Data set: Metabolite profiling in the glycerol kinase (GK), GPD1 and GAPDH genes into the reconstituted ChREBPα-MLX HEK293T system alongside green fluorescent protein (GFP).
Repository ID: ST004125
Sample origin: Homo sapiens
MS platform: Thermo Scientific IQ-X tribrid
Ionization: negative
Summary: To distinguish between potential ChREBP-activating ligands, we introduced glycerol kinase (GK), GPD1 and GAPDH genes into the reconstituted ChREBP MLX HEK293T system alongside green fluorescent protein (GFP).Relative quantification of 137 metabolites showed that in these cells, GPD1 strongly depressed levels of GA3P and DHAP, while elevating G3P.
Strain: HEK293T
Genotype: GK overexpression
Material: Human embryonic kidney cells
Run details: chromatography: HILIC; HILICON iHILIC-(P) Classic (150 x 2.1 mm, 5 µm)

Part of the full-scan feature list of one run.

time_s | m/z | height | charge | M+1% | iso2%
140 | 170.997 | 2.7e4 | - | - | -
140 | 172.958 | 1.9e4 | - | - | -
140 | 118.958 | 1.3e4 | - | - | -
140 | 193.050 | 1.3e4 | - | - | -
141 | 95.980 | 5.8e4 | - | - | -
141 | 126.031 | 2.9e4 | - | - | -
141 | 288.085 | 1.9e4 | - | - | -
141 | 148.040 | 1.3e4 | - | - | -
143 | 85.004 | 7.3e4 | - | - | -
143 | 102.020 | 2.3e4 | - | - | -
143 | 90.010 | 2.2e4 | - | - | -
143 | 79.957 | 1.9e4 | - | - | -
143 | 133.087 | 1.8e4 | - | - | -
143 | 110.978 | 1.8e4 | - | - | -
143 | 116.035 | 1.6e4 | - | - | -
143 | 110.979 | 1.4e4 | - | - | -
144 | 103.999 | 1.5e4 | - | - | -
144 | 330.086 | 1.3e4 | - | - | -
146 | 96.977 | 2.7e4 | - | - | -
148 | 339.088 | 1.8e4 | - | - | -
149 | 100.023 | 1.2e5 | - | - | -
149 | 84.951 | 1.2e5 | - | - | -
149 | 103.042 | 1.9e4 | - | - | -
149 | 302.065 | 1.4e4 | - | - | -
151 | 144.012 | 6.5e4 | - | - | -
151 | 94.983 | 2.3e4 | - | - | -
151 | 155.002 | 1.4e4 | - | - | -
152 | 185.045 | 4.8e4 | - | - | -
152 | 72.993 | 3.6e4 | - | - | -
152 | 149.035 | 1.3e4 | - | - | -
154 | 164.019 | 5.2e4 | - | - | -
154 | 94.983 | 1.9e4 | - | - | -
154 | 257.078 | 1.6e4 | - | - | -
155 | 115.043 | 1.7e4 | - | - | -
155 | 385.074 | 1.5e4 | - | - | -
155 | 115.044 | 1.4e4 | - | - | -
157 | 85.029 | 1.3e5 | - | - | -
157 | 133.051 | 1.3e5 | 1 | 7 | -
157 | 411.144 | 4.1e4 | 1 | 13 | -
157 | 277.059 | 3.0e4 | - | - | -
157 | 96.977 | 2.7e4 | - | - | -
157 | 179.035 | 2.7e4 | - | - | -
157 | 187.109 | 2.6e4 | - | - | -
158 | 241.083 | 7.8e4 | 1 | 10 | -
158 | 125.036 | 6.7e4 | - | - | -
158 | 217.119 | 2.8e4 | - | - | -
158 | 144.075 | 1.4e4 | - | - | -
163 | 357.061 | 1.3e5 | 1 | 17 | -
163 | 178.027 | 1.1e5 | 2 | 19 | -
163 | 163.097 | 2.4e4 | - | - | -
166 | 201.088 | 7.6e4 | 1 | 10 | -
166 | 120.996 | 7.2e4 | - | - | -
166 | 272.125 | 2.6e4 | - | - | -
166 | 202.072 | 1.6e4 | - | - | -
166 | 166.021 | 1.5e4 | - | - | -
166 | 193.072 | 1.4e4 | - | - | -
168 | 144.030 | 1.8e5 | 1 | 5 | -
168 | 132.012 | 1.3e5 | 1 | 4 | 5
168 | 215.067 | 9.4e4 | 1 | 9 | -
168 | 186.077 | 6.1e4 | 1 | 9 | -
168 | 148.007 | 5.8e4 | - | - | -
168 | 100.004 | 5.5e4 | - | - | -
168 | 71.014 | 5.3e4 | - | - | -
168 | 218.093 | 4.9e4 | - | - | -
168 | 254.080 | 4.0e4 | - | - | -
168 | 171.077 | 2.9e4 | - | - | -
168 | 256.077 | 1.5e4 | - | - | -
168 | 318.028 | 1.5e4 | - | - | -
168 | 471.198 | 1.4e4 | - | - | -
168 | 444.203 | 1.4e4 | - | - | -
168 | 363.141 | 1.4e4 | - | - | -
168 | 172.098 | 1.3e4 | - | - | -
169 | 150.056 | 2.0e5 | 1 | 7 | -
169 | 146.082 | 9.0e4 | 1 | 6 | -
169 | 345.126 | 7.3e4 | 1 | 17 | -
169 | 445.199 | 5.5e4 | 1 | 24 | -
169 | 147.066 | 4.1e4 | - | - | -
169 | 180.033 | 3.4e4 | - | - | -
169 | 219.102 | 3.1e4 | - | - | -
169 | 96.977 | 2.6e4 | - | - | -
169 | 475.169 | 2.5e4 | - | - | -
169 | 152.072 | 2.2e4 | - | - | -
169 | 244.100 | 2.1e4 | - | - | -
169 | 344.130 | 1.8e4 | - | - | -
169 | 138.056 | 1.7e4 | - | - | -
169 | 394.166 | 1.4e4 | - | - | -
169 | 166.024 | 1.4e4 | - | - | -
169 | 180.041 | 1.3e4 | - | - | -
169 | 231.044 | 1.3e4 | - | - | -
171 | 218.108 | 1.1e5 | - | - | -
171 | 218.113 | 5.7e4 | - | - | -
171 | 395.163 | 5.5e4 | 1 | 15 | -
171 | 256.059 | 5.3e4 | 1 | 11 | -
171 | 218.115 | 5.2e4 | 1 | 9 | -
171 | 240.085 | 3.7e4 | - | - | -
171 | 409.128 | 3.0e4 | 1 | 19 | -
171 | 468.198 | 2.3e4 | 1 | 25 | -
171 | 459.196 | 1.9e4 | - | - | -
171 | 88.043 | 1.9e4 | - | - | -
171 | 122.061 | 1.5e4 | - | - | -
172 | 303.081 | 2.4e4 | - | - | -
172 | 155.035 | 1.5e4 | - | - | -
172 | 367.132 | 1.2e4 | - | - | -
174 | 103.040 | 1.4e5 | - | - | -
174 | 196.028 | 7.0e4 | 1 | 6 | -
174 | 322.077 | 6.6e4 | 1 | 11 | -
174 | 146.966 | 4.8e4 | - | - | -
174 | 266.084 | 3.9e4 | - | - | -
174 | 319.054 | 2.4e4 | - | - | -
174 | 165.041 | 2.1e4 | - | - | -
174 | 321.080 | 1.7e4 | - | - | -
175 | 89.022 | 3.7e4 | - | - | -
175 | 346.015 | 3.0e4 | - | - | -
175 | 162.940 | 2.0e4 | - | - | -
177 | 231.068 | 1.5e4 | - | - | -
177 | 275.049 | 1.2e4 | - | - | -
179 | 316.739 | 2.7e4 | - | - | -
179 | 318.737 | 1.3e4 | - | - | -
183 | 192.998 | 1.3e4 | - | - | -
186 | 227.067 | 9.2e4 | - | - | -
186 | 263.044 | 1.4e4 | - | - | -
189 | 111.020 | 1.1e5 | - | - | -
191 | 281.089 | 1.6e4 | - | - | -
195 | 179.035 | 1.3e4 | - | - | -
198 | 89.017 | 3.8e4 | - | - | -
198 | 257.077 | 2.2e4 | - | - | -
198 | 91.031 | 1.8e4 | - | - | -
200 | 89.031 | 5.3e4 | - | - | -
201 | 187.031 | 3.5e4 | - | - | -
201 | 429.190 | 1.9e4 | - | - | -
203 | 212.007 | 3.6e4 | - | - | -
203 | 187.055 | 2.0e4 | - | - | -
204 | 115.021 | 6.8e4 | - | - | -
204 | 101.061 | 5.2e4 | - | - | -
204 | 89.015 | 2.3e4 | - | - | -
204 | 91.031 | 1.8e4 | - | - | -
205 | 316.120 | 1.4e5 | 1 | 14 | -
208 | 409.128 | 1.7e4 | - | - | -
208 | 89.010 | 1.4e4 | - | - | -
210 | 434.214 | 3.7e4 | 1 | 29 | -
211 | 475.169 | 3.7e4 | - | - | -
211 | 422.112 | 2.5e4 | - | - | -
213 | 249.063 | 2.5e4 | - | - | -
213 | 925.742 | 1.7e4 | - | - | -
214 | 89.015 | 4.0e4 | - | - | -
214 | 315.124 | 3.7e4 | - | - | -
214 | 88.802 | 3.3e4 | - | - | -
214 | 89.036 | 2.1e4 | - | - | -
214 | 447.138 | 2.0e4 | - | - | -
214 | 114.024 | 1.8e4 | - | - | -
214 | 188.049 | 1.4e4 | - | - | -
216 | 437.213 | 1.2e5 | 1 | 21 | -
216 | 459.195 | 2.7e4 | - | - | -
216 | 346.090 | 1.4e4 | - | - | -
219 | 89.013 | 2.0e4 | - | - | -
219 | 89.009 | 1.7e4 | - | - | -
219 | 431.164 | 1.3e4 | - | - | -
220 | 279.068 | 2.3e4 | - | - | -
221 | 71.014 | 1.1e5 | - | - | -
223 | 187.049 | 8.7e4 | - | - | -
223 | 250.995 | 2.2e4 | - | - | -
223 | 89.037 | 2.0e4 | - | - | -
224 | 212.007 | 7.6e4 | 2 | 23 | -
224 | 298.989 | 4.0e4 | - | - | -
224 | 222.011 | 3.8e4 | - | - | -
226 | 255.088 | 1.7e4 | - | - | -
227 | 288.089 | 6.3e4 | - | - | -
229 | 169.062 | 3.5e4 | - | - | -
229 | 201.038 | 2.2e4 | - | - | -
229 | 287.093 | 1.9e4 | - | - | -
229 | 72.993 | 1.3e4 | - | - | -
230 | 71.014 | 1.4e5 | 1 | 6 | -
230 | 186.923 | 2.5e4 | - | - | -
230 | 223.016 | 2.0e4 | - | - | -
232 | 270.975 | 2.2e4 | - | - | -
232 | 217.012 | 2.1e4 | - | - | -
232 | 148.991 | 1.3e4 | - | - | -
233 | 187.049 | 1.3e5 | - | - | -
233 | 187.046 | 1.1e5 | - | - | -
233 | 189.046 | 9.0e4 | - | - | -
233 | 187.052 | 4.7e4 | - | - | -
233 | 223.008 | 4.1e4 | - | - | -
233 | 89.247 | 3.5e4 | - | - | -
233 | 300.112 | 2.2e4 | - | - | -
233 | 188.920 | 1.9e4 | - | - | -
235 | 119.035 | 2.1e5 | - | - | -
235 | 116.035 | 1.9e5 | - | - | -
235 | 74.025 | 1.7e5 | - | - | -
235 | 258.079 | 1.7e5 | 1 | 16 | -
235 | 452.170 | 1.7e5 | 1 | 16 | -
235 | 172.061 | 8.7e4 | - | - | -
235 | 89.034 | 6.0e4 | - | - | -
235 | 142.051 | 4.5e4 | - | - | -
235 | 144.066 | 4.2e4 | - | - | -
235 | 316.086 | 3.9e4 | - | - | -
235 | 259.119 | 3.4e4 | - | - | -
235 | 130.051 | 3.4e4 | - | - | -
235 | 178.018 | 2.9e4 | - | - | -
235 | 216.087 | 2.7e4 | - | - | -
235 | 231.044 | 2.2e4 | - | - | -
236 | 112.985 | 1.6e5 | - | - | -
236 | 288.120 | 8.5e4 | - | - | -
236 | 189.077 | 7.3e4 | - | - | -
236 | 133.050 | 7.1e4 | - | - | -
236 | 344.146 | 7.1e4 | - | - | -
236 | 199.072 | 7.0e4 | - | - | -
236 | 216.056 | 5.8e4 | - | - | -
236 | 139.051 | 5.7e4 | - | - | -
236 | 215.129 | 5.3e4 | - | - | -
236 | 305.117 | 4.7e4 | - | - | -
236 | 144.030 | 4.6e4 | - | - | -
236 | 244.063 | 4.5e4 | - | - | -
236 | 112.040 | 3.9e4 | - | - | -
236 | 326.081 | 3.1e4 | - | - | -
236 | 117.056 | 2.8e4 | - | - | -
236 | 163.061 | 2.6e4 | - | - | -
236 | 203.092 | 2.2e4 | - | - | -
236 | 202.072 | 1.6e4 | - | - | -
236 | 176.038 | 1.3e4 | - | - | -
236 | 100.040 | 1.3e4 | - | - | -
237 | 162.023 | 1.2e5 | - | - | -
237 | 134.047 | 6.8e4 | - | - | -
237 | 293.099 | 6.6e4 | - | - | -
237 | 76.970 | 6.4e4 | - | - | -
237 | 87.045 | 5.7e4 | - | - | -
237 | 331.054 | 5.1e4 | - | - | -
237 | 189.057 | 4.0e4 | - | - | -
237 | 315.081 | 3.7e4 | - | - | -
237 | 184.001 | 2.9e4 | - | - | -
237 | 187.072 | 2.8e4 | - | - | -
237 | 327.167 | 2.3e4 | - | - | -
237 | 147.043 | 1.9e4 | - | - | -
237 | 357.133 | 1.8e4 | - | - | -
237 | 168.028 | 1.6e4 | - | - | -
237 | 99.009 | 1.5e4 | - | - | -
237 | 711.356 | 1.4e4 | - | - | -
239 | 217.083 | 2.0e5 | - | - | -
239 | 235.039 | 1.3e5 | - | - | -
239 | 111.020 | 1.2e5 | 1 | 5 | -
239 | 175.061 | 1.1e5 | - | - | -
239 | 420.198 | 5.9e4 | 1 | 19 | -
239 | 131.010 | 5.1e4 | - | - | -
239 | 255.233 | 3.4e4 | - | - | -
239 | 91.040 | 1.5e4 | - | - | -
239 | 239.140 | 1.4e4 | - | - | -
240 | 155.010 | 1.7e5 | 1 | 5 | -
240 | 229.083 | 1.1e5 | 1 | 11 | -
240 | 206.082 | 8.4e4 | 1 | 12 | -
240 | 266.103 | 5.5e4 | 1 | 16 | -
240 | 282.134 | 4.9e4 | 1 | 14 | -
240 | 257.066 | 2.2e4 | - | - | -
240 | 318.130 | 2.0e4 | - | - | -
240 | 283.264 | 1.8e4 | - | - | -
240 | 251.059 | 1.6e4 | - | - | -
240 | 159.066 | 1.4e4 | - | - | -
240 | 247.093 | 1.4e4 | - | - | -
240 | 501.664 | 1.3e4 | - | - | -
242 | 116.017 | 3.3e4 | - | - | -
244 | 172.098 | 8.9e4 | 1 | 9 | -
244 | 309.112 | 3.2e4 | 1 | 12 | -
244 | 343.096 | 1.9e4 | - | - | -
244 | 248.150 | 1.7e4 | - | - | -
244 | 160.007 | 1.5e4 | - | - | -
245 | 185.082 | 4.9e4 | 1 | 9 | -
245 | 418.138 | 2.8e4 | - | - | -
245 | 274.075 | 2.1e4 | - | - | -
245 | 452.122 | 1.3e4 | - | - | -
245 | 124.994 | 1.3e4 | - | - | -
247 | 369.060 | 2.5e4 | - | - | -
247 | 172.991 | 1.9e4 | - | - | -
248 | 275.047 | 5.3e4 | - | - | -
248 | 259.073 | 3.2e4 | - | - | -
248 | 564.222 | 2.6e4 | 1 | 36 | -
248 | 174.077 | 2.5e4 | - | - | -
248 | 243.062 | 2.2e4 | - | - | -
248 | 147.066 | 2.1e4 | - | - | -
250 | 513.145 | 1.5e5 | 1 | 17 | 19
250 | 497.172 | 8.6e4 | - | - | -
250 | 481.160 | 7.5e4 | 1 | 15 | -
250 | 448.179 | 4.0e4 | - | - | -
250 | 251.078 | 3.1e4 | - | - | -
250 | 170.997 | 2.5e4 | - | - | -
250 | 568.229 | 1.7e4 | - | - | -
250 | 79.957 | 1.7e4 | - | - | -
250 | 134.894 | 1.3e4 | - | - | -
251 | 82.030 | 5.1e4 | - | - | -
251 | 372.105 | 2.1e4 | - | - | -
251 | 245.078 | 1.4e4 | - | - | -
253 | 164.058 | 1.9e4 | - | - | -
254 | 82.030 | 1.9e5 | - | - | -
254 | 227.960 | 7.8e4 | - | - | -
254 | 150.017 | 5.0e4 | - | - | -
254 | 128.419 | 4.4e4 | - | - | -
254 | 127.652 | 4.3e4 | - | - | -
254 | 135.945 | 4.0e4 | - | - | -
254 | 80.965 | 2.8e4 | - | - | -
254 | 85.029 | 2.5e4 | - | - | -
254 | 96.977 | 2.3e4 | - | - | -
254 | 374.120 | 2.2e4 | - | - | -
254 | 483.176 | 1.9e4 | - | - | -
254 | 498.175 | 1.8e4 | - | - | -
254 | 137.940 | 1.8e4 | - | - | -
254 | 110.025 | 1.3e4 | - | - | -
254 | 209.950 | 1.3e4 | - | - | -
256 | 295.033 | 2.1e5 | 1 | 17 | 6
256 | 226.083 | 2.1e5 | 1 | 8 | -
256 | 257.078 | 1.7e5 | 1 | 12 | -
256 | 279.060 | 1.3e5 | 1 | 12 | -
256 | 265.148 | 1.3e5 | 1 | 9 | -
256 | 464.182 | 9.2e4 | 1 | 21 | -
256 | 404.089 | 8.5e4 | 1 | 17 | 14
256 | 84.045 | 7.8e4 | - | - | -
256 | 114.056 | 6.1e4 | - | - | -
256 | 388.116 | 5.8e4 | 1 | 14 | -
256 | 85.004 | 4.9e4 | - | - | -
256 | 91.030 | 4.5e4 | - | - | -
256 | 71.014 | 4.5e4 | - | - | -
256 | 247.093 | 4.3e4 | - | - | -
256 | 530.238 | 4.2e4 | - | - | -
256 | 339.123 | 4.0e4 | 1 | 11 | -
256 | 328.045 | 3.7e4 | - | - | -
256 | 96.009 | 3.3e4 | - | - | -
256 | 485.192 | 2.6e4 | - | - | -
256 | 103.015 | 2.5e4 | - | - | -
256 | 101.061 | 2.2e4 | - | - | -
256 | 93.035 | 2.0e4 | - | - | -
256 | 114.936 | 1.7e4 | - | - | -
256 | 140.072 | 1.7e4 | - | - | -
256 | 77.970 | 1.7e4 | - | - | -
256 | 100.040 | 1.6e4 | - | - | -
256 | 317.044 | 1.5e4 | - | - | -
256 | 90.010 | 1.3e4 | - | - | -
256 | 84.009 | 1.2e4 | - | - | -
257 | 221.012 | 1.5e5 | - | - | -
257 | 224.093 | 4.2e4 | - | - | -
257 | 355.127 | 2.1e4 | - | - | -
257 | 201.113 | 2.1e4 | - | - | -
257 | 296.100 | 1.7e4 | - | - | -
259 | 176.002 | 1.0e5 | - | - | -
259 | 253.050 | 6.9e4 | - | - | -
259 | 165.991 | 6.3e4 | - | - | -
259 | 119.035 | 6.0e4 | - | - | -
259 | 330.130 | 2.0e4 | - | - | -
259 | 217.052 | 1.7e4 | - | - | -
259 | 291.102 | 1.4e4 | - | - | -
260 | 322.114 | 1.8e5 | 1 | 12 | -
260 | 173.082 | 4.7e4 | - | - | -
260 | 560.212 | 4.1e4 | 1 | 27 | -
260 | 208.028 | 3.4e4 | - | - | -
262 | 189.040 | 1.4e5 | 1 | 8 | -
262 | 360.071 | 2.0e4 | - | - | -
263 | 199.072 | 6.2e4 | 1 | 12 | -
263 | 196.073 | 3.4e4 | - | - | -
263 | 493.137 | 2.5e4 | - | - | -
263 | 435.173 | 1.7e4 | - | - | -
263 | 173.093 | 1.4e4 | - | - | -
263 | 218.080 | 1.3e4 | - | - | -
263 | 384.081 | 1.3e4 | - | - | -
265 | 75.009 | 9.7e4 | - | - | -
265 | 274.074 | 2.2e4 | - | - | -
266 | 128.030 | 1.3e5 | - | - | -
266 | 301.085 | 1.3e5 | 1 | 9 | -
266 | 84.045 | 1.0e5 | - | - | -
266 | 72.045 | 8.5e4 | - | - | -
266 | 244.063 | 7.4e4 | 1 | 12 | 12
266 | 230.048 | 4.6e4 | - | - | -
266 | 89.021 | 4.5e4 | - | - | -
266 | 313.044 | 2.8e4 | - | - | -
266 | 300.088 | 2.6e4 | 1 | 19 | 47
266 | 422.100 | 2.5e4 | - | - | -
266 | 297.070 | 2.2e4 | - | - | -
266 | 243.067 | 2.0e4 | - | - | -
266 | 406.126 | 1.5e4 | - | - | -
266 | 229.051 | 1.4e4 | - | - | -
266 | 173.026 | 1.3e4 | - | - | -
268 | 128.031 | 1.2e5 | - | - | -
268 | 692.321 | 4.7e4 | 1 | 45 | -
268 | 70.030 | 1.3e4 | - | - | -
269 | 304.084 | 7.1e4 | 1 | 10 | 10
269 | 173.057 | 4.7e4 | - | - | -
269 | 193.072 | 3.5e4 | - | - | -
269 | 73.029 | 3.3e4 | - | - | -
269 | 128.020 | 1.9e4 | - | - | -
269 | 135.066 | 1.7e4 | - | - | -
271 | 192.066 | 7.0e4 | - | - | -
271 | 307.084 | 2.6e4 | - | - | -
271 | 303.088 | 2.1e4 | - | - | -
271 | 144.103 | 1.4e4 | - | - | -
271 | 277.123 | 1.3e4 | - | - | -
272 | 139.051 | 6.0e4 | - | - | -
272 | 273.957 | 5.5e4 | - | - | -
272 | 225.972 | 5.2e4 | - | - | -
272 | 227.970 | 5.0e4 | 1 | 12 | -
272 | 165.069 | 4.3e4 | - | - | -
272 | 72.009 | 3.3e4 | - | - | -
273 | 297.009 | 1.4e5 | 1 | 8 | 103
273 | 271.960 | 5.5e4 | - | - | -
273 | 185.057 | 4.1e4 | - | - | -
273 | 268.996 | 4.0e4 | - | - | -
273 | 266.998 | 3.9e4 | - | - | -
